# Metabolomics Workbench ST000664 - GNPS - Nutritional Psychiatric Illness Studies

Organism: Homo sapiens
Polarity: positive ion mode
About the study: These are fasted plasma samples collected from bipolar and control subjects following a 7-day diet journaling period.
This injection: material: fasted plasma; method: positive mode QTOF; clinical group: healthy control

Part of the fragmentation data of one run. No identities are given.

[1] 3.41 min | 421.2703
112.9968 103
113.0040 281
169.0264 999
169.0445 200
195.0345 113
198.9626 114
240.9847 50
257.0025 444
298.9510 84
313.0170 86
338.9698 433
361.0275 92
361.1299 139
421.2744 673

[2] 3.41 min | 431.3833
116.9696 198
134.9738 37
161.0355 64
195.0363 763
195.0634 31
237.0833 999
413.3295 83
431.3793 174

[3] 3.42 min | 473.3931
59.0637 210
70.0666 77
88.0762 999
116.9703 174
195.0353 674
195.0464 86
201.0443 87
237.0909 620
279.0708 68
279.0971 495
279.1170 68
413.2621 42

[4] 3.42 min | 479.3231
59.0623 428
195.0343 75
314.9969 95
479.3235 999

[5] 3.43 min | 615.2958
195.0362 999
217.0100 225
245.2284 174
264.2476 113
281.2480 565
282.2436 175
282.2584 181
300.2621 264
317.2732 210
318.2719 295
553.3021 359
554.9856 131
580.4870 351
615.3049 204

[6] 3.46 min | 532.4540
100.1137 549
119.0849 189
120.0885 69
205.0381 74
338.1767 63
411.0657 70
435.3617 89
471.2827 56
472.3035 75
472.3238 149
489.2961 101
497.3364 76
515.3398 91
532.4570 999

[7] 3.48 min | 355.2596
59.0578 63
59.0685 56
103.0761 17
130.8924 19
165.0742 63
166.0821 63
175.1353 43
295.0201 84
324.3242 117
338.3407 120
355.2572 999

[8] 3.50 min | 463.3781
59.0628 309
165.0932 138
195.0405 567
280.9231 179
341.0084 247
342.0229 165
381.2867 261
403.2167 215
403.3545 215
417.3622 292
430.1022 389
445.3605 603
446.1119 999
446.1359 245

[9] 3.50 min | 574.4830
195.0404 56
277.2124 134
277.2313 56
279.2198 63
279.2346 163
451.3547 100
455.3565 69
487.3792 131
514.2412 50
514.2650 80
521.4419 113
539.4236 113
539.4476 178
557.4525 999

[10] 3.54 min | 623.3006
59.0635 108
195.0359 10
329.0117 14
371.0535 121
429.0993 15
481.1988 12
561.2505 13
563.2260 65
563.3723 13
565.0753 13
588.4765 9
605.5209 37
623.3008 999

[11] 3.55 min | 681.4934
195.0359 42
427.0128 120
487.2189 44
496.2702 275
512.0472 45
552.3131 74
552.3395 243
561.2455 47
608.3788 174
608.4084 251
619.2213 37
621.2097 99
664.4548 999
672.9869 219

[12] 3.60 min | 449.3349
59.0631 999
195.0347 225
253.0815 89
254.9986 111
255.1235 111
341.3073 195
342.3072 981
384.3101 125
391.0876 95
396.3099 206
413.3392 142
414.3303 840
432.3349 821
449.3364 955

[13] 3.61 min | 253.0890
59.0630 445
88.9370 31
116.9686 713
134.9790 61
195.0360 999
253.0871 99

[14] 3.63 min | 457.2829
323.2251 999
341.2321 113
396.9887 47
397.2601 102
457.2809 674

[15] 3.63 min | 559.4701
140.9833 22
147.1199 44
195.0371 51
201.0457 457
219.0589 68
324.2377 33
365.1411 53
365.3151 130
365.3356 105
447.3403 58
453.2101 156
529.2009 84
541.4508 64
559.4657 999

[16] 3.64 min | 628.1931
223.0549 74
241.0759 83
267.0002 148
281.0503 134
297.0790 112
341.0083 99
355.0693 999
371.1000 886
429.0944 166
435.3758 230
445.1145 364
611.4152 76
611.4973 208
628.1874 454

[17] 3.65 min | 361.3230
59.0633 43
98.9789 112
105.0337 129
106.0396 58
116.9670 167
119.0919 92
125.1103 63
163.0697 322
195.0392 196
240.9865 880
257.0282 90
301.0087 292
326.1200 51
343.3156 999

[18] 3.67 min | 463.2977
104.9941 121
195.0347 30
329.2511 75
381.2965 999
403.2783 226
430.0832 59
446.1371 30
463.2970 222

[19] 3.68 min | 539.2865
213.0053 56
381.2931 55
405.2315 180
423.2506 45
479.2663 999
539.2912 237

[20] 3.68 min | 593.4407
133.0850 43
177.1142 64
195.0362 48
341.3009 47
511.3636 84
517.3194 39
533.1544 53
558.4514 185
576.3478 178
576.4590 82
584.9139 81
584.9337 333
585.4306 131
593.4375 999

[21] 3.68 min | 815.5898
323.2243 293
341.2338 46
397.2617 117
415.2709 65
457.2831 986
663.5165 95
681.5298 100
755.5692 402
815.5876 999

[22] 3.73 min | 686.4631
279.1216 220
427.1634 37
431.0782 37
431.1019 69
445.1771 273
445.1947 172
501.2278 48
501.2490 110
507.2524 73
557.3087 87
650.4555 37
655.4124 55
669.3620 37
686.4544 999

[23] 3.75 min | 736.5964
245.1593 58
323.2275 85
341.3036 155
342.3078 228
343.3127 112
359.3152 178
360.3184 287
361.3210 171
376.3406 100
377.3469 150
378.2899 999
378.3475 109
415.2714 63
557.4445 632

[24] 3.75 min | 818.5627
323.2253 143
341.2393 21
397.2624 59
460.2590 661
663.5174 21
681.5314 23
755.5760 48
756.5690 30
818.5682 999

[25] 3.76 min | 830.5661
323.2243 55
338.2008 176
341.3071 106
412.2466 95
430.2465 48
454.2495 98
472.2580 599
678.5026 168
696.5051 180
697.5092 32
752.5078 77
752.5369 79
770.5496 999
830.5620 607

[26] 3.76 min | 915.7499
378.2899 545
378.7914 36
557.4437 999
557.9454 116
736.5984 257
737.1021 39

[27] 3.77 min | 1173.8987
457.2834 263
755.5687 239
815.5902 999
1173.9054 52

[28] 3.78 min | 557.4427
131.0025 42
223.0486 49
245.1598 97
323.2281 298
341.2327 35
341.3058 42
378.2907 999
415.2724 134
557.4415 633

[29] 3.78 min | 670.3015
541.1580 133
597.2119 247
653.2803 999
670.2993 129

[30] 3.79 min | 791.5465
323.2271 146
341.2325 20
381.3054 13
397.2625 78
415.2722 67
433.2425 65
489.3094 14
663.5225 151
681.5320 169
755.5708 291
791.5490 999

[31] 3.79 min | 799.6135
175.0457 51
399.2964 154
423.2849 30
441.3039 999
647.5468 41
665.5580 248
721.5730 44
739.5992 541
799.6150 399

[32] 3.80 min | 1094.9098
376.3408 34
378.2906 237
557.4451 999
557.9471 89
736.6005 333
737.1035 47
915.7424 60
1094.9236 31

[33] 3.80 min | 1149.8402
663.5165 34
681.5356 43
755.5659 184
791.5480 999

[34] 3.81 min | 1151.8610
663.5322 32
681.5254 38
755.5703 137
756.5694 49
757.5749 44
791.5446 74
792.5500 227
793.5436 999
1151.8566 134

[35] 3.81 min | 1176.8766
460.2575 159
755.5657 193
756.5714 339
817.5927 31
818.5638 999
1114.8838 59

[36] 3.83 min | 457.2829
323.2268 999
341.2367 150
397.2643 116
457.2822 991

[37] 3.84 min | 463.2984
104.9933 90
329.2421 70
381.2980 999
403.2798 227
463.2999 324

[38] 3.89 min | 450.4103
59.0626 104
89.0612 103
133.0863 40
151.0954 150
329.3040 49
341.0545 46
346.2017 40
347.3165 999
415.3541 222
433.1926 40
433.3922 307
450.4119 313

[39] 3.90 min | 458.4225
83.0867 47
100.1133 312
232.9717 37
323.2298 230
324.2283 999
342.2418 154
380.2592 40
398.2764 87
441.3086 41

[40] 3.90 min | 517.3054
323.2252 716
341.2364 102
397.2624 99
457.2843 999
517.3036 49

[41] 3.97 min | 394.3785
59.0629 999
100.1090 38
146.8770 52
148.8888 54
149.0264 71
195.1231 180
232.9797 187
292.9944 62
293.0074 97
311.0114 32
377.2740 48
377.3285 129
394.3759 523

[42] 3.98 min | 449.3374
59.0632 999
116.9689 109
195.0328 37
238.9532 43
255.0017 130
255.1154 126
364.8963 43
368.3296 86
381.2989 44
388.9806 33
389.2437 44
391.0738 33
414.3434 69
449.3333 961

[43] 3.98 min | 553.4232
59.0640 73
116.9684 59
195.0354 999
323.2168 31
397.2732 38
433.0244 66
446.1427 91
457.2811 124
457.3029 31
493.2134 81
493.2797 32
517.2388 33
517.4629 65
553.4166 424

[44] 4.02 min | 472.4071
59.0636 433
205.9988 72
338.1871 49
338.2156 49
338.2468 247
341.3083 155
391.3886 133
409.4020 190
413.2701 143
437.3575 140
437.3678 84
437.4007 204
455.3964 57
472.4075 999

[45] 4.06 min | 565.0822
116.9688 37
195.0365 278
310.9937 49
329.0076 117
353.0444 32
371.0529 999
565.0797 97

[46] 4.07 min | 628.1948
207.0334 70
223.0639 256
267.0010 221
281.0514 230
297.0809 98
341.0168 213
355.0697 986
371.1010 999
429.0874 153
445.1181 292
474.2182 32
593.1602 98
611.1616 38
628.1920 632

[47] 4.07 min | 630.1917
223.0679 164
224.0710 133
267.0000 153
268.9926 176
283.0546 204
297.0850 122
355.0757 410
356.0728 307
357.0678 797
371.0978 544
372.1045 378
373.0989 999
447.1149 324
630.1880 647

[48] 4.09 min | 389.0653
116.9677 319
134.9801 45
195.0363 999
371.0537 190
389.0648 81

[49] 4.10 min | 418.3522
67.0534 53
71.0866 46
95.0864 53
256.9637 35
267.2643 93
267.2803 36
340.2282 40
341.3037 909
355.3188 41
377.3257 85
383.2741 64
383.3223 268
400.2676 44
401.3255 999

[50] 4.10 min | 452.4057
59.0669 68
107.0906 77
133.0856 136
174.1497 86
239.1508 444
263.2376 60
305.2447 49
319.2545 50
337.2776 102
417.3736 999
435.3049 77
435.3691 552
435.4029 106
452.4021 440

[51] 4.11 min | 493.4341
59.0624 229
195.0391 199
217.0245 236
239.0016 330
307.1083 343
308.1117 187
308.1302 125
323.2290 384
364.1723 679
420.2474 620
476.2997 999
476.3224 155
476.3707 311
493.4291 514

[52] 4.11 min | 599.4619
319.2406 45
321.2390 138
450.3379 30
465.1512 64
479.2273 31
495.2527 112
528.4771 110
539.2100 33
539.2709 42
546.4873 99
564.4869 54
582.5008 29
582.5231 120
599.4556 999

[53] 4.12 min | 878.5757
415.1714 117
471.2398 166
527.2961 242
563.2405 32
581.2421 134
637.2997 100
675.3366 60
675.3653 58
693.3588 95
693.3871 81
731.4161 128
749.4280 212
787.4656 31
878.5717 999

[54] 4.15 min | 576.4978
95.0892 35
137.1320 44
151.1492 47
217.0195 70
243.2143 30
279.2313 536
429.3737 33
523.4501 34
523.4704 40
541.4523 63
541.4768 61
559.4717 999
576.4954 559

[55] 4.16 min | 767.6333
117.0925 52
175.1323 113
233.1747 81
291.2173 67
483.3498 999
750.6064 344
767.6325 590

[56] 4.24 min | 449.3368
59.0629 999
116.9672 61
195.0381 170
196.0548 64
255.0042 38
431.0302 49
449.3348 866

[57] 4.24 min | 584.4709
116.9653 44
195.0346 306
196.0416 168
371.0443 55
371.0626 115
371.2297 266
372.0596 231
389.0679 122
390.0514 50
390.0737 162
504.3465 77
522.2945 39
567.4422 59
584.4703 999

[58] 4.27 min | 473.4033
59.0628 465
60.0676 32
116.9680 150
195.0396 999
237.0752 173
237.0918 266
279.0930 410
279.1063 103
279.1215 103
412.9576 42
415.0639 167
473.4054 557

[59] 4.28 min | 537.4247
59.0618 276
100.1082 22
195.0326 15
195.0417 61
239.0015 85
281.0535 74
282.0478 65
318.3099 20
355.2089 83
417.1540 112
435.1597 23
477.3254 229
520.1276 50
537.4260 999

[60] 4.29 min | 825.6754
117.0914 40
175.1335 79
233.1747 64
291.2165 46
349.2602 30
541.3942 999
808.6475 302
825.6750 644

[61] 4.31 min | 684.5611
89.0625 54
195.0367 185
221.0894 51
355.0670 125
415.2677 46
429.0624 47
490.9516 38
521.3149 39
543.3702 119
602.4084 186
667.3506 146
667.5237 161
667.5575 117
684.5608 999

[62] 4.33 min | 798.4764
119.0884 28
184.0760 153
195.0315 29
217.0146 36
411.0367 51
411.0587 18
563.2657 21
565.2933 28
604.4730 22
630.3058 22
699.3790 93
780.5511 107
780.5847 33
798.4791 999

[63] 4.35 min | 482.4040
89.0583 95
89.0688 22
116.9674 25
133.0896 61
195.0351 65
279.2591 20
281.0473 59
283.1716 615
446.4113 49
465.3510 51
465.3767 249
465.3995 76
482.4019 999

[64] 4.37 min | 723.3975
59.0633 685
217.0215 190
378.8915 168
525.2575 198
619.4028 179
651.2841 440
661.4334 443
663.3902 999

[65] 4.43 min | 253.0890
59.0629 388
88.9381 31
114.9517 36
116.9683 757
134.9781 60
195.0359 999
253.0870 100

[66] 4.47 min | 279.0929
98.9763 818
149.0235 323
158.0131 30
158.9963 560
159.0328 319
171.0353 33
173.0523 41
177.0060 47
177.0437 44
201.0469 500
219.0185 40
219.0558 140
219.0906 63
279.0917 999

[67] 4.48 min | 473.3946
59.0634 728
116.9684 112
195.0354 497
195.0608 27
237.0810 212
279.0944 255
279.1094 164
342.3102 42
369.0188 33
390.9693 45
397.2270 34
413.2856 23
414.2703 23
473.3926 999

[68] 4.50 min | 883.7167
117.0912 35
175.1326 87
233.1740 63
291.2177 50
349.2579 35
407.3014 34
599.4337 999
866.6940 295
883.7131 872

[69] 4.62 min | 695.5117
59.0610 18
146.9835 15
408.2697 18
512.4429 204
580.5356 493
636.4360 414
695.5057 999

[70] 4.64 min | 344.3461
152.0634 45
153.0685 36
215.0262 56
327.0791 789
327.2025 119
344.3507 999

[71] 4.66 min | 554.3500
207.0346 47
217.0182 999
223.0620 39
248.1890 83
266.9975 69
281.0570 31
355.0691 179
360.3250 98
371.0980 110
371.1143 44
554.3517 260

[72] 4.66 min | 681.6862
59.0639 58
338.3438 41
344.3509 755
495.2569 30
496.2533 89
551.3208 89
552.3192 88
552.3423 79
608.3880 110
608.4137 57
621.3132 239
621.4052 53
664.4583 999
681.6843 122

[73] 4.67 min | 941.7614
117.0926 31
175.1331 69
233.1737 58
291.2182 48
349.2615 38
407.2998 36
657.4778 999
924.7338 308
941.7552 916

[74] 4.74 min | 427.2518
162.0357 13
164.9871 65
179.0010 194
180.9801 34
194.9953 38
247.0634 117
251.0000 20
261.0787 59
262.9829 16
263.0575 33
265.0761 12
329.1291 14
329.1464 11
427.2502 999

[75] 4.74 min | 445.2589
59.0617 109
164.9836 168
179.0004 572
194.9955 298
195.0372 166
247.0635 261
261.0794 115
312.2989 84
427.2404 771
427.2580 999
427.3552 393
428.2988 98
428.3700 197
445.2627 426

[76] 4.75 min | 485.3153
351.2565 999
369.2634 101
369.2910 100
425.2987 132
425.3140 37
485.3180 623

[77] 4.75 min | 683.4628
59.0641 130
371.0535 113
371.0644 91
500.4264 105
500.4476 425
511.1903 213
566.2540 168
622.2771 88
622.3090 323
623.3130 999
623.4051 118
624.4232 435
624.4447 374
643.2730 119

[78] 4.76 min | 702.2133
223.0600 123
266.9952 129
281.0519 151
297.0832 124
341.0250 196
355.0711 565
371.1038 510
429.0861 289
445.1438 176
643.3019 283
644.2922 152
644.3184 154
651.1324 138
702.2176 999

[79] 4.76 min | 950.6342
259.1702 102
543.2969 60
599.3544 67
621.3069 42
691.3404 49
709.3608 180
747.4080 60
765.4241 150
803.4781 55
821.4796 175
841.5146 24
859.5422 22
877.5522 29
950.6345 999

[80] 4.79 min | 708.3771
88.0769 101
509.1813 14
565.2463 12
621.3076 137
643.2931 6
708.3771 999

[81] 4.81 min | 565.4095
215.1413 36
223.0523 245
271.2053 63
279.1150 125
297.1254 37
335.1774 66
371.0574 53
397.0611 71
453.1213 292
509.1837 999

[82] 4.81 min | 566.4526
104.1080 43
184.0729 24
215.1428 18
223.0497 76
224.0573 40
271.2020 20
279.1162 34
280.1160 43
336.1756 16
453.1205 22
454.1252 106
509.1859 62
510.1858 319
566.4501 999

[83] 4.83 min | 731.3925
111.0925 549
184.0679 26
184.0773 23
643.2662 51
643.2904 118
644.2770 51
646.2888 76
731.3925 999

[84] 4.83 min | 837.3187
217.0183 209
643.2871 991
837.3165 999

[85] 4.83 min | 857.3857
195.0356 197
237.0833 999
857.3782 454

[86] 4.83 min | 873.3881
59.0628 56
195.0363 297
253.0905 907
679.3621 999
815.3455 34
815.3707 35
873.3751 72

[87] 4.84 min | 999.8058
117.0937 31
175.1327 65
349.2578 34
465.3376 38
715.5161 999
982.7788 315
999.8003 910

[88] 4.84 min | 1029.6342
509.1912 45
510.1764 41
565.2452 39
566.2379 87
621.3034 594
622.3089 663
638.3342 178
639.3401 287
643.2892 999
715.5135 34
1029.6383 304

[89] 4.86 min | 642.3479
223.0521 45
271.2032 36
272.2080 31
279.1143 49
335.1712 31
453.1189 120
509.1805 181
511.1872 66
512.1917 95
513.1949 155
568.2576 65
569.2607 152
621.3142 142
625.3167 999

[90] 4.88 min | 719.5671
184.0735 440
465.3420 62
701.5549 46
719.5646 999

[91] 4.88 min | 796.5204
117.0905 54
175.1324 150
176.1386 102
184.0727 81
233.1789 73
234.1770 62
291.2196 83
483.3543 837
484.3571 999
518.5090 56
536.5036 93
698.5483 705
716.5782 94
779.6467 682
